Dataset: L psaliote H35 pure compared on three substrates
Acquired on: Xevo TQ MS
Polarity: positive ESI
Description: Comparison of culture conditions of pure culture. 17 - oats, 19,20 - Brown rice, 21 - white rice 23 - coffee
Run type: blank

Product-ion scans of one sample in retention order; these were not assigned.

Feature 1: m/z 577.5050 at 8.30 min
mass/charge Intensity
81.0713 31
177.1221 37
195.1371 40
236.2366 34
257.0958 34
265.2579 100
296.2313 31
301.1185 34
301.2072 36
320.2236 42
321.2399 45
322.2512 56
405.1129 35
559.4555 45

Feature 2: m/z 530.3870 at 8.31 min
mass/charge Intensity
94.0722 6
107.0882 7
113.0143 9
149.1325 7
334.3258 6
342.2574 4
359.2179 5
419.2536 9
474.3150 100
475.3145 51
476.3269 6
476.7238 9
503.5793 5
522.3533 5

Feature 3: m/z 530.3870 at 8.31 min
mass/charge Intensity
211.1500 3
235.0210 7
273.2257 3
361.7962 3
404.7883 2
410.1234 4
418.2495 5
419.2432 4
474.3118 100
474.3461 5
474.3825 3
475.3210 34
476.3257 20
500.3856 3

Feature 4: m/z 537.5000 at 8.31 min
mass/charge Intensity
69.0318 50
81.0776 32
109.1052 35
121.1052 72
123.1154 100
125.1360 24
147.1206 27
175.1447 76
181.1615 25
218.1977 24
221.1335 29
256.2697 43
263.2429 37
282.2792 38

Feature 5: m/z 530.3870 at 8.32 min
mass/charge Intensity
68.0593 7
282.1589 3
316.7852 5
362.1908 6
404.7986 6
418.2494 17
455.3578 3
463.2041 4
474.3154 100
474.5123 3
475.3194 33
476.3209 3
483.1819 3
530.3841 21

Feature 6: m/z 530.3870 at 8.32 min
mass/charge Intensity
107.0912 4
171.1160 5
263.2587 4
269.7998 3
369.1451 3
406.7960 13
418.2473 20
418.2717 5
438.3298 4
474.3099 100
474.4809 5
475.3117 28
483.1946 3
487.2676 5

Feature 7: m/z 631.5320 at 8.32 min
mass/charge Intensity
150.9086 34
152.0239 43
277.2125 54
278.2219 73
474.3269 54
520.1963 32
530.3638 34
530.4012 42
531.3773 100
532.3920 44
586.4347 99
587.4417 34
615.4946 54
617.5198 36

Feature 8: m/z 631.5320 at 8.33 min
mass/charge Intensity
162.9982 21
277.2184 42
339.2862 38
339.6902 35
353.2779 20
375.2497 73
458.2007 23
474.3273 51
475.3150 43
530.3687 31
586.4327 100
587.4585 38
590.3819 32
592.3864 21

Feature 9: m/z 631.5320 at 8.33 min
mass/charge Intensity
277.2145 37
309.0965 24
319.2233 28
339.2895 64
375.2459 52
474.3058 57
530.3700 48
586.4388 100
587.4266 27
587.4557 23
588.4379 20
615.4927 28
616.5082 26
631.5381 37

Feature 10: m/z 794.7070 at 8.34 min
mass/charge Intensity
122.9478 75
153.8906 43
184.0697 100
186.1341 55
291.1837 26
337.2392 23
457.0847 26
511.3902 77
523.4297 35
571.4418 38
605.4810 30
725.7728 37
745.3538 24
777.6002 25

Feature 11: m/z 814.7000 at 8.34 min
mass/charge Intensity
81.0728 15
184.0719 17
189.1572 22
245.2249 12
337.2705 72
338.2675 12
341.3095 92
342.3068 24
474.3551 14
531.3315 19
533.4196 18
603.5358 100
604.5340 19
604.5557 19

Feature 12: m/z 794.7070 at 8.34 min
mass/charge Intensity
86.0996 49
184.0735 100
317.2174 31
339.2770 57
354.2599 38
413.2923 31
481.3911 39
496.3510 19
511.3764 73
607.5694 22
654.4540 21
695.8519 22
726.3903 31
743.0786 24

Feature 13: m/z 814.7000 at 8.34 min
mass/charge Intensity
184.0775 7
337.2762 100
338.2735 10
341.3022 95
342.0289 6
481.3604 8
530.3925 15
594.5253 8
603.5360 56
604.5312 15
631.4819 6
689.5616 9
773.4760 8
773.7775 6

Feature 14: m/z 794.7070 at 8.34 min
mass/charge Intensity
129.0552 100
184.0755 35
185.0739 24
193.1293 35
419.3305 28
437.3465 28
442.3264 28
467.3798 20
475.3423 22
481.3947 25
511.3767 83
637.4764 21
664.3317 29
737.4822 32

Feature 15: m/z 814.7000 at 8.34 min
mass/charge Intensity
93.0707 26
184.0701 30
263.2285 26
337.2618 23
337.2788 44
338.2770 21
340.2793 22
341.3064 100
353.2005 20
517.3455 20
603.5181 80
603.5454 47
604.5383 42
690.5688 19

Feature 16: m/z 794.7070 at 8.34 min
mass/charge Intensity
86.0975 26
184.0734 100
277.2141 12
339.2832 19
383.2475 16
438.3581 14
467.3897 30
511.3855 32
512.3745 12
523.3735 18
523.6003 22
607.5778 13
771.6340 13
776.5946 15

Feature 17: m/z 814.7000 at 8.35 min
mass/charge Intensity
184.0758 18
202.8633 12
263.2453 35
337.2647 27
337.2787 57
338.2799 23
339.2807 12
341.3046 99
342.3126 30
603.5396 100
604.5373 98
605.5502 11
630.4788 11
814.6931 17

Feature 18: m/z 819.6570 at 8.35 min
mass/charge Intensity
136.1194 63
185.1311 41
269.2243 43
367.2509 41
439.9922 100
457.7667 70
523.3707 63
535.3053 55
577.1008 53
615.4995 55
637.4800 89
669.5139 53
749.9930 46
750.1244 50

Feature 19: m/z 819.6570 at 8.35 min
mass/charge Intensity
467.3579 100
505.3600 54
522.3214 63
539.3214 51
541.3365 51
636.4485 61
637.4825 58
638.4724 56
685.5375 53
687.4294 60
764.5339 54
786.5879 70
803.1067 53
817.6180 60

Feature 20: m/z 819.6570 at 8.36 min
mass/charge Intensity
73.0314 61
125.0950 53
300.2385 30
366.1812 100
419.3341 54
437.2930 50
461.3656 43
492.3265 34
494.3989 59
522.3804 30
536.2825 43
539.3378 42
639.5036 54
787.5685 31

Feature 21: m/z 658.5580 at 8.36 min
mass/charge Intensity
57.9078 52
230.8286 25
319.2249 100
329.9191 18
330.9886 25
339.2849 23
375.2499 68
474.3098 17
476.1272 19
530.3636 16
530.3802 23
573.4390 18
586.4369 44

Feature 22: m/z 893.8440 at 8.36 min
mass/charge Intensity
95.0824 30
439.3760 45
555.4296 27
597.4885 31
599.4527 31
611.4740 45
612.4741 37
613.4726 37
615.4698 63
629.4610 100
779.6177 31
782.7900 38
792.6154 38
875.7416 28

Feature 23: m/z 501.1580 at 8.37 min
mass/charge Intensity
57.9643 30
103.1318 26
115.9657 26
129.9960 28
169.0494 27
209.0858 76
211.0985 31
217.1282 57
310.0977 31
373.1326 28
455.1969 100
459.1637 41
462.3688 98
477.3752 28

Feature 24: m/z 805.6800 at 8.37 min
mass/charge Intensity
81.0711 49
184.0751 23
227.1302 24
243.1875 27
267.1942 22
348.2614 51
365.2667 21
404.3267 49
491.3480 61
513.3633 32
513.4454 100
529.3662 37
616.5058 23
726.4446 27

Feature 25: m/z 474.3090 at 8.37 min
mass/charge Intensity
116.0506 20
133.0816 18
167.0770 5
206.1342 10
303.1498 5
309.1088 6
362.1899 22
418.2288 5
418.2513 25
419.2533 29
431.1211 9
441.3740 10
465.3176 8
474.3136 100

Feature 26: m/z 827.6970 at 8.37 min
mass/charge Intensity
209.0791 17
242.2827 25
309.2816 21
353.2674 20
395.2386 39
436.3330 17
483.3795 27
509.3809 34
527.4132 20
548.4050 100
560.4335 30
615.4968 22
639.5004 72
807.6334 18

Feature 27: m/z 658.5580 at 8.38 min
mass/charge Intensity
74.0947 15
212.0106 18
319.2253 100
320.2309 14
339.2969 24
375.2486 44
377.2544 18
399.0500 18
409.3531 16
437.2416 18
586.4278 16
587.4387 14
612.2081 18
645.5399 14

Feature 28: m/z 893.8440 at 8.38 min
mass/charge Intensity
201.1225 24
201.1720 23
321.2202 35
527.4127 30
537.4313 30
589.0961 32
597.4481 24
611.4545 96
615.4551 100
616.4671 44
779.6112 32
875.7029 28
877.6789 26
877.7192 29

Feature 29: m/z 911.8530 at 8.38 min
mass/charge Intensity
91.0503 45
175.1515 38
261.2293 99
277.2158 71
503.4252 58
521.4388 42
599.4957 85
613.4929 100
629.4891 45
630.4202 41
633.5035 42
780.6190 56
893.7003 45
896.7304 64

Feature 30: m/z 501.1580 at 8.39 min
mass/charge Intensity
89.0624 47
96.0820 87
140.0007 50
171.0455 53
189.0876 74
242.1933 58
282.0602 63
313.2599 63
327.2097 100
379.1341 87
456.2669 63
461.2061 37
461.4239 76
492.4358 37

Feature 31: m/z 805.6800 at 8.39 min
mass/charge Intensity
119.0937 21
171.1120 28
227.1254 33
269.2607 27
317.2159 28
351.1483 21
446.3180 40
525.4531 32
527.3406 27
586.4163 32
590.4982 100
626.6141 22
646.6065 25
787.6119 37

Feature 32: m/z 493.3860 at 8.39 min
mass/charge Intensity
67.0564 8
109.1037 15
133.0823 9
134.0892 20
155.0674 22
191.1902 8
245.0934 13
265.2562 11
277.2125 13
326.2198 15
340.2816 10
349.1713 8
419.2267 8
493.3818 100

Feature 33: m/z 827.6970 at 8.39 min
mass/charge Intensity
163.1157 49
242.2753 29
242.2882 75
243.2879 20
309.2754 52
497.4279 20
522.3094 34
529.3640 20
530.3834 100
531.4272 50
544.3269 19
646.5886 19
809.6271 28
825.9070 20

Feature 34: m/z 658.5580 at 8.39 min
mass/charge Intensity
107.0891 22
219.1696 8
319.2250 100
320.2292 10
321.2272 14
361.2727 10
363.1727 10
375.2375 9
375.2593 8
427.3920 10
474.3131 8
530.3738 18
586.4337 8

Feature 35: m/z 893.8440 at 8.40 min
mass/charge Intensity
105.0675 24
175.1482 28
367.3550 24
391.2899 32
542.3816 24
593.4603 23
598.4464 33
598.4894 26
611.4647 80
615.4597 100
615.4965 26
629.4861 30
875.7180 32
876.7210 28

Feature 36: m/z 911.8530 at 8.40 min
mass/charge Intensity
143.0970 40
269.2245 52
372.3411 35
555.4169 35
599.5035 72
611.4766 54
613.4793 58
614.4976 37
629.4568 60
633.5063 35
838.7076 100
876.7147 39
893.7163 80
894.7328 69

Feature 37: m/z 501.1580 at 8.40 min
mass/charge Intensity
115.9679 100
167.1447 72
169.0164 43
181.0548 64
195.0638 78
223.0976 58
298.2840 81
304.1219 78
356.0983 50
378.7218 81
379.1316 44
381.1354 42
406.2190 44
462.4391 69

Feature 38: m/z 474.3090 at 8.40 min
mass/charge Intensity
81.0753 17
205.1884 9
250.0597 5
269.1773 5
362.1942 22
385.3499 8
396.1079 8
418.2419 34
418.2614 22
419.2195 6
421.1923 5
429.1266 6
441.3641 9
474.3124 100

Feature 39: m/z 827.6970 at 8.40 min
mass/charge Intensity
82.0769 37
184.0672 36
309.2694 33
319.2643 38
337.2687 51
532.3870 92
547.3708 39
646.5956 55
656.4844 100
688.4821 33
773.4431 40
807.5794 40
810.5801 41
810.6655 64

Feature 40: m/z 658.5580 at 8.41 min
mass/charge Intensity
121.0595 21
149.1295 16
261.2042 19
319.2171 100
319.2350 59
321.2402 30
323.2568 26
340.2956 22
376.2496 30
415.2529 17
515.3410 16
530.3743 51
586.4487 19
645.6769 19

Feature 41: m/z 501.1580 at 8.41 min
mass/charge Intensity
109.0998 100
112.9937 19
153.0209 25
262.2530 23
281.1495 33
331.1197 58
379.1488 17
381.1526 17
389.1854 42
455.1861 17
461.3941 27
462.3786 17
473.2084 17
486.2913 26

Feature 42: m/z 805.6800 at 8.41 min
mass/charge Intensity
144.1047 85
155.0680 33
183.1338 32
228.1427 36
264.2592 90
361.1528 42
435.3402 33
437.2986 49
509.3862 40
519.3958 36
527.3802 100
535.4399 86
548.3596 58
617.5201 46

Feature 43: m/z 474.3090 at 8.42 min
mass/charge Intensity
89.0670 3
125.0993 4
158.0925 4
219.1488 4
285.1143 4
290.2251 4
362.1914 14
363.1874 4
395.2657 5
396.0894 3
417.9063 4
418.2527 41
419.2622 16
474.3093 100

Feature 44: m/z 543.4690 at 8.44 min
mass/charge Intensity
72.0817 19
102.1269 67
135.1210 33
147.0428 27
151.1130 22
167.1321 18
191.0422 14
193.0516 22
261.2153 22
309.0877 58
323.1752 90
508.4277 23
525.4576 41
543.4740 100

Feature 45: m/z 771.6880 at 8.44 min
mass/charge Intensity
105.0670 34
123.0776 55
162.1399 97
184.0699 34
398.3547 77
457.2264 32
479.3439 37
505.4671 52
592.5520 42
592.5754 80
599.4987 100
610.4359 51
690.3481 37
690.4695 45

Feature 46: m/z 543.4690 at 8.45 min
mass/charge Intensity
102.1303 100
131.0893 10
149.1299 5
213.0927 6
215.1805 14
396.4156 6
430.2557 7
431.2803 19
442.4196 7
487.3322 6
500.2331 6
525.4667 36
526.4585 8
543.4684 51

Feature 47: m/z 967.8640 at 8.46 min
mass/charge Intensity
119.9345 19
353.2387 21
597.8824 16
637.4871 20
639.4774 20
639.5009 22
654.4880 25
671.4648 34
671.4926 41
672.5052 28
673.5023 55
687.4857 100
688.4895 21
901.8845 16

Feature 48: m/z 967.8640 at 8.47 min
mass/charge Intensity
353.2229 30
615.4692 24
637.4791 36
651.5015 17
670.4981 19
671.4847 83
672.4921 51
673.4984 100
687.4755 71
965.6987 26
966.0226 20

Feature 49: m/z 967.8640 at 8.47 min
mass/charge Intensity
167.0824 47
353.2309 100
573.4239 46
637.4844 37
651.4240 58
653.5042 46
655.4777 44
671.4919 79
672.4567 37
672.4932 61
673.4871 75
687.4661 64
687.4941 32
688.4816 42

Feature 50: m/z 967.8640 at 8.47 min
mass/charge Intensity
353.2286 39
637.4775 60
653.4637 24
669.4763 92
671.4800 100
672.5023 23
673.5073 81
674.4965 31
687.4807 96
688.4761 45
756.5101 38
794.6110 27
942.3860 21
965.7005 29

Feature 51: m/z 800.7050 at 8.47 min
mass/charge Intensity
85.1024 68
109.1003 69
159.0781 100
246.1929 60
265.2636 72
339.2850 90
345.2810 90
353.2672 79
373.2764 99
409.3004 88
431.3380 69
455.3289 84
587.3528 85
621.7660 76

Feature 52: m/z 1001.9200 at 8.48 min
mass/charge Intensity
353.2722 41
551.3997 49
643.4993 76
669.4810 35
670.4594 38
671.4830 100
705.4806 35
754.5933 41
800.6224 47
806.5880 38
854.5986 54
912.6436 44
914.6273 49
999.7419 84

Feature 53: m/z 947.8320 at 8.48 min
mass/charge Intensity
113.0636 30
333.1974 45
354.1601 48
385.1725 46
634.4395 52
635.4320 99
639.5024 29
648.4888 31
651.4676 88
652.4512 33
653.4734 100
669.4381 33
933.5398 54
945.6944 31

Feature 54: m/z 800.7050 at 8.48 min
mass/charge Intensity
69.0313 30
93.0677 37
184.0718 58
191.1806 26
201.1620 35
247.2391 53
248.2479 32
265.2480 100
339.2459 29
339.2774 53
373.2598 29
373.2755 59
444.3684 25
674.4584 35

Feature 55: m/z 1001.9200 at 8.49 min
mass/charge Intensity
121.0993 18
443.2435 26
467.2780 63
536.4062 48
671.5208 43
673.4909 23
688.5142 34
822.3217 18
854.8190 100
858.6387 24
871.5901 21
983.3183 28
983.7558 21
999.7402 20

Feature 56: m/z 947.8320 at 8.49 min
mass/charge Intensity
263.2307 40
295.2217 25
437.3110 25
637.4521 32
638.4755 34
650.4459 34
651.4511 100
652.4670 49
653.4700 53
687.5114 25
725.5079 40
814.5015 39
822.5690 40
945.7696 34

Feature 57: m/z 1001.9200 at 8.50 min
mass/charge Intensity
395.2660 58
457.3598 41
506.3802 55
629.3650 68
671.5048 46
676.7149 45
699.4781 56
720.5218 75
721.5242 51
741.4556 65
813.5184 42
873.5507 76
873.5958 51
945.6751 100

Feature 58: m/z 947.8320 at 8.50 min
mass/charge Intensity
245.1507 20
293.2114 36
373.4460 45
590.4687 28
618.4438 28
637.4665 36
637.4908 24
651.4330 38
651.4594 100
653.4772 97
654.4642 47
662.4235 21
667.4575 38
757.5276 34

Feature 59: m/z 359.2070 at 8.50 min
mass/charge Intensity
136.1278 26
173.0960 19
237.8433 25
289.1358 22
305.1755 42
317.0850 26
318.2167 19
319.1182 19
319.2478 19
320.2740 30
321.2577 100
338.1586 22

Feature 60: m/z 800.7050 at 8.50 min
mass/charge Intensity
184.0704 23
247.2426 56
265.2522 71
266.2498 17
277.2137 14
287.1990 19
325.2766 22
339.2906 100
355.2604 15
373.2772 20
391.2912 18
409.3026 53
410.3293 17
545.3240 20

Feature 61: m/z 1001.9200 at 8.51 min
mass/charge Intensity
337.2489 35
357.0702 37
516.3070 43
671.5020 89
691.1293 57
719.4742 35
721.5155 48
784.4731 38
847.6044 39
872.6196 100
912.6383 37
913.6074 43
914.6085 39
914.6450 33

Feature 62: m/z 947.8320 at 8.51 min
mass/charge Intensity
163.1137 31
217.1006 98
333.1902 48
457.3514 25
493.3824 23
617.5430 54
635.4752 27
637.4874 80
649.4874 44
651.4493 100
652.4550 48
667.4623 62
813.5022 97
841.5303 23

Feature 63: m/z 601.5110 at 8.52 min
mass/charge Intensity
109.0166 41
135.1216 41
175.1465 32
177.1333 64
207.1356 24
257.8155 25
301.0865 25
319.2199 31
321.2209 100
321.2443 48
391.2483 25
527.4803 25
531.6896 36
545.4913 36

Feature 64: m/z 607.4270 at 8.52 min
mass/charge Intensity
406.9937 3
439.2030 17
440.2057 8
495.2636 100
496.2697 53
497.2747 5
497.2930 2
551.3258 49
552.3287 11
553.3354 2
592.5629 2

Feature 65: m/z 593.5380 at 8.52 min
mass/charge Intensity
93.0715 86
137.0918 74
151.1512 70
246.2220 45
258.2573 59
263.2419 100
279.2261 64
305.0669 39
313.2876 57
314.2787 41
341.2684 50
413.3426 64
439.2035 79
495.2633 98

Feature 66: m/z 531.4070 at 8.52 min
mass/charge Intensity
105.0005 3
135.1184 4
149.1394 4
159.1206 5
361.7936 5
362.1960 3
406.7950 9
418.2466 10
419.2493 5
419.2657 3
438.1867 5
474.3112 100
475.3117 58
476.3264 7

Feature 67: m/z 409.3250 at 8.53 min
mass/charge Intensity
95.0809 85
99.0349 46
111.0472 67
121.1066 73
149.0877 48
179.1058 79
194.1791 63
201.1622 100
203.1750 74
271.2097 67
367.1918 62
367.3226 56
368.3895 52
392.2763 54

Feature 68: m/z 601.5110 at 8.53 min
mass/charge Intensity
94.0766 41
189.0865 42
319.2246 73
321.2265 31
321.2409 100
323.1958 37
349.2979 35
502.3984 52
563.5133 45

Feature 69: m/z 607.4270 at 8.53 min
mass/charge Intensity
383.1423 7
384.1435 3
439.2017 14
440.2072 7
495.2119 3
495.2654 100
495.4935 2
496.2706 21
497.2679 6
551.3312 32
552.3262 13
552.3495 4
592.5618 5
592.5996 2

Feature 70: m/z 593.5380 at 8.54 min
mass/charge Intensity
93.0666 52
175.1508 29
178.1273 27
201.1351 30
233.2239 25
279.2325 25
309.1006 35
313.2732 100
446.3550 24
495.2646 52
541.3868 33
544.4701 28
551.3184 29
551.3466 35

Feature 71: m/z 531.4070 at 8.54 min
mass/charge Intensity
105.0014 28
105.0692 5
149.1330 4
311.0918 5
337.4112 6
361.8058 6
362.1886 8
418.2462 54
474.2928 40
474.3126 100
475.3168 80
476.3160 19
478.3371 7
529.5763 7

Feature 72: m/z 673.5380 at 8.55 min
mass/charge Intensity
134.0386 7
265.2476 7
321.2245 18
337.2357 7
393.3452 11
533.4016 9
545.3597 47
545.3851 100
546.3768 35
546.3958 15
585.4180 10
613.4631 13
658.1835 7
658.5446 8

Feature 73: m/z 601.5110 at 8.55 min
mass/charge Intensity
133.1026 18
165.1648 21
177.1294 22
318.2220 23
321.2379 100
347.2719 26
583.5168 22

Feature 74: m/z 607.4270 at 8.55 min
mass/charge Intensity
439.2053 16
440.1980 5
495.2656 100
496.2675 34
497.2707 11
551.3293 47
552.3330 16
553.3341 3

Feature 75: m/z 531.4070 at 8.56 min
mass/charge Intensity
95.0847 10
105.0016 8
121.1012 6
263.2293 5
305.2231 5
418.2444 13
419.2517 10
433.3241 8
474.2677 5
474.3178 100
474.3807 8
475.3139 63
476.3240 6
531.4144 21

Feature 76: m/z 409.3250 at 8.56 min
mass/charge Intensity
81.0699 98
107.0526 100
145.0911 65
149.0211 60
151.1455 65
163.1465 55
183.1190 92
186.1395 72
326.3025 60
343.2350 80
353.2512 63
367.1474 52
391.2770 85
395.2482 77

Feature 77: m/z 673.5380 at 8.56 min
mass/charge Intensity
95.0868 5
124.0812 6
267.1221 6
308.1657 6
393.2608 7
393.3446 16
502.2058 6
509.4685 6
533.3682 5
534.3791 6
545.3790 100
545.8210 6
546.3794 28
657.4868 17

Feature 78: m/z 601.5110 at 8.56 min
mass/charge Intensity
85.0987 30
87.0448 20
137.1347 19
143.0774 51
150.1385 17
177.1293 39
317.2041 23
319.2284 30
321.2431 100
322.2493 75
324.1917 25
341.3136 17
559.2150 19
563.5118 19

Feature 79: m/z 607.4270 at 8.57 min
mass/charge Intensity
383.1473 3
439.1863 4
439.2041 14
440.1939 3
495.2650 100
496.2688 34
497.2714 3
551.2958 7
551.3293 29
551.4879 2
552.3273 13
552.3516 5
553.3375 5
607.4254 6

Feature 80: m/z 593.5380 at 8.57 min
mass/charge Intensity
81.0717 57
95.0859 81
109.1019 100
119.0846 90
123.0829 88
147.1218 59
148.1217 70
149.1308 56
281.2499 61
313.2738 72
337.2647 70
495.2780 97
496.2686 66
541.3871 84

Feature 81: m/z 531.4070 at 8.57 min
mass/charge Intensity
135.1159 6
151.1493 17
174.1342 8
186.1459 7
285.0925 16
299.1588 8
309.1046 7
418.2507 14
420.2403 5
459.2751 8
474.3137 100
474.4304 10
475.3134 34
476.3077 13

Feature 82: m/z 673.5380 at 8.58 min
mass/charge Intensity
131.0875 8
149.1359 18
177.0580 8
339.2872 27
349.3051 16
373.2892 10
493.3974 10
516.3919 17
545.3754 100
546.3838 52
585.3968 9
631.3605 8
631.4128 19
635.4217 16

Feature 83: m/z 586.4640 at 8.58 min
mass/charge Intensity
307.2247 5
418.2494 11
419.2539 2
474.3130 100
475.3167 35
476.3282 3
530.3753 89
530.5967 3
531.3779 36
532.3752 4

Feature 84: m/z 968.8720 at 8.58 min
mass/charge Intensity
294.1955 13
353.2232 100
354.2344 13
615.4996 12
637.4547 33
637.4962 23
638.4791 16
653.4847 20
671.4819 80
672.4864 41
673.4917 22
673.5272 23
687.4835 72
688.4888 40

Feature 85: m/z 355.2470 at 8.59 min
mass/charge Intensity
81.0676 30
87.0409 25
97.0660 73
109.1049 100
119.0819 21
126.0640 31
135.1144 34
141.1229 35
149.1443 29
155.1375 34
263.2379 39
278.0642 24
283.1735 35
311.0699 25

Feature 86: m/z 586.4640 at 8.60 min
mass/charge Intensity
289.2152 4
301.2235 2
306.2784 3
418.2520 8
419.2538 4
474.3121 100
475.3161 33
476.3266 5
530.3743 95
531.3551 6
531.3782 23
532.3807 6

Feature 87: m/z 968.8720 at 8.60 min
mass/charge Intensity
353.2313 45
568.3682 9
637.4753 38
638.4711 9
639.4910 18
653.4775 11
667.9803 17
671.4875 100
672.4791 21
673.4905 39
685.4411 10
687.4764 66
688.4739 28
966.7256 19

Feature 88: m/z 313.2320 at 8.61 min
mass/charge Intensity
84.9606 20
155.8919 11
156.8897 71
158.8905 35
185.9041 13
186.9009 66
188.9020 43
190.8923 9
202.8982 12
229.8956 20
230.8893 100
232.8927 29
233.8843 9
234.8897 9

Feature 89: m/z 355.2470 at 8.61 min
mass/charge Intensity
84.9600 11
156.8872 22
158.8889 16
185.8969 9
186.8998 29
188.9017 21
202.8950 15
215.8647 14
230.8912 100
231.8892 8
232.8911 29
234.8885 16
254.8693 18
275.8898 28

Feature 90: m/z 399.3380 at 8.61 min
mass/charge Intensity
97.0665 34
109.0662 29
190.9466 16
274.8009 77
274.8732 43
275.8068 23
317.1783 77
318.7946 100
318.8635 45
319.1989 27
321.1950 17
321.2150 46
321.2337 17
381.3557 41

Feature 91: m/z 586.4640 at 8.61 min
mass/charge Intensity
152.0621 19
318.7980 23
334.1608 43
339.1528 27
354.9936 36
411.2055 23
413.2018 22
417.7319 32
436.9761 19
474.3119 100
474.3340 24
492.0360 22
530.3759 91
545.2979 61
